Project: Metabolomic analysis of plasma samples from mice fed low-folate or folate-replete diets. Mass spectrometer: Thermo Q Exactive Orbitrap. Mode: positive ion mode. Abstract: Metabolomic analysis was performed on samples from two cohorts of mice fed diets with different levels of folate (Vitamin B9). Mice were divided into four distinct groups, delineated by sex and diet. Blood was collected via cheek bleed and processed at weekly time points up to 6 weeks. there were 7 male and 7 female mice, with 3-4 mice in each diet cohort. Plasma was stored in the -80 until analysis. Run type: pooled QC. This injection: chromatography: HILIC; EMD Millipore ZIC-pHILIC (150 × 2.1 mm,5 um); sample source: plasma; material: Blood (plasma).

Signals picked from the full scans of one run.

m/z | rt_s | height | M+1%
247.140 | 649 | 5.6e4 | -
212.127 | 650 | 1.0e5 | -
212.075 | 650 | 6.2e4 | -
147.113 | 650 | 5.6e4 | -
275.104 | 650 | 5.0e4 | -
136.076 | 651 | 6.2e4 | -
158.118 | 651 | 5.9e4 | -
274.057 | 651 | 4.9e4 | -
759.191 | 652 | 1.1e5 | -
420.332 | 652 | 6.9e4 | -
106.086 | 652 | 5.7e4 | -
179.064 | 652 | 4.1e4 | -
781.762 | 654 | 1.2e5 | -
151.087 | 654 | 6.5e4 | -
151.097 | 654 | 6.4e4 | -
135.096 | 654 | 5.7e4 | -
397.915 | 654 | 4.7e4 | -
141.051 | 655 | 9.6e4 | -
251.000 | 655 | 8.0e4 | -
223.075 | 655 | 7.3e4 | -
180.102 | 655 | 6.1e4 | -
87.044 | 656 | 7.8e4 | -
251.047 | 656 | 7.3e4 | -
193.159 | 656 | 6.2e4 | -
244.079 | 657 | 1.3e5 | -
744.679 | 657 | 7.8e4 | -
192.131 | 657 | 7.0e4 | -
118.065 | 657 | 5.5e4 | -
423.183 | 657 | 5.5e4 | -
107.070 | 657 | 5.3e4 | -
212.174 | 659 | 1.4e5 | -
100.112 | 659 | 8.1e4 | -
154.044 | 660 | 1.2e5 | -
178.993 | 660 | 8.3e4 | -
237.196 | 661 | 7.8e4 | -
154.086 | 662 | 8.7e4 | -
126.091 | 662 | 7.8e4 | -
261.121 | 663 | 2.2e5 | -
220.925 | 664 | 2.4e5 | -
219.134 | 664 | 8.8e4 | -
462.146 | 664 | 7.1e4 | -
142.948 | 667 | 2.7e5 | -
164.930 | 667 | 2.1e5 | -
380.894 | 667 | 8.6e4 | -
242.907 | 667 | 6.6e4 | -
250.988 | 667 | 6.5e4 | -
173.117 | 668 | 1.2e5 | -
218.150 | 669 | 1.5e5 | -
347.180 | 669 | 1.0e5 | -
402.876 | 669 | 8.1e4 | -
520.253 | 671 | 6.9e4 | -
274.932 | 672 | 1.8e5 | -
304.161 | 672 | 1.4e5 | -
143.082 | 672 | 6.7e4 | -
291.155 | 673 | 1.9e5 | -
226.180 | 673 | 9.9e4 | -
166.123 | 673 | 7.9e4 | -
172.097 | 674 | 7.2e4 | -
617.179 | 675 | 6.4e4 | -
776.542 | 677 | 1.7e5 | -
205.118 | 678 | 2.4e5 | -
798.728 | 678 | 1.9e5 | -
291.130 | 679 | 1.5e5 | -
198.113 | 681 | 7.9e4 | -
231.143 | 683 | 8.6e4 | -
234.144 | 684 | 1.6e5 | -
203.007 | 684 | 1.0e5 | -
204.154 | 685 | 1.4e5 | -
735.749 | 686 | 2.4e5 | -
254.161 | 689 | 3.0e5 | -
744.634 | 689 | 1.5e5 | -
213.123 | 689 | 8.3e4 | -
447.347 | 691 | 7.4e4 | -
449.077 | 692 | 2.3e5 | -
206.140 | 692 | 8.0e4 | -
212.014 | 693 | 1.4e5 | -
734.854 | 695 | 1.2e5 | -
716.958 | 696 | 1.6e5 | -
277.199 | 696 | 7.8e4 | -
136.062 | 697 | 7.8e4 | -
370.073 | 699 | 1.4e5 | -
755.244 | 701 | 1.1e5 | -
144.066 | 701 | 9.0e4 | -
212.081 | 704 | 1.2e5 | -
277.159 | 704 | 9.1e4 | -
798.868 | 705 | 1.0e5 | -
755.634 | 707 | 3.0e5 | -
110.071 | 707 | 9.4e4 | -
262.140 | 708 | 8.9e4 | -
673.229 | 709 | 1.9e5 | -
755.741 | 709 | 1.6e5 | -
755.552 | 709 | 1.5e5 | -
219.174 | 709 | 8.8e4 | -
136.062 | 709 | 8.2e4 | -
138.055 | 710 | 1.7e5 | -
822.217 | 711 | 2.1e5 | -
173.137 | 711 | 9.5e4 | -
290.087 | 713 | 9.9e4 | -
322.910 | 713 | 9.6e4 | -
173.117 | 715 | 9.9e4 | -
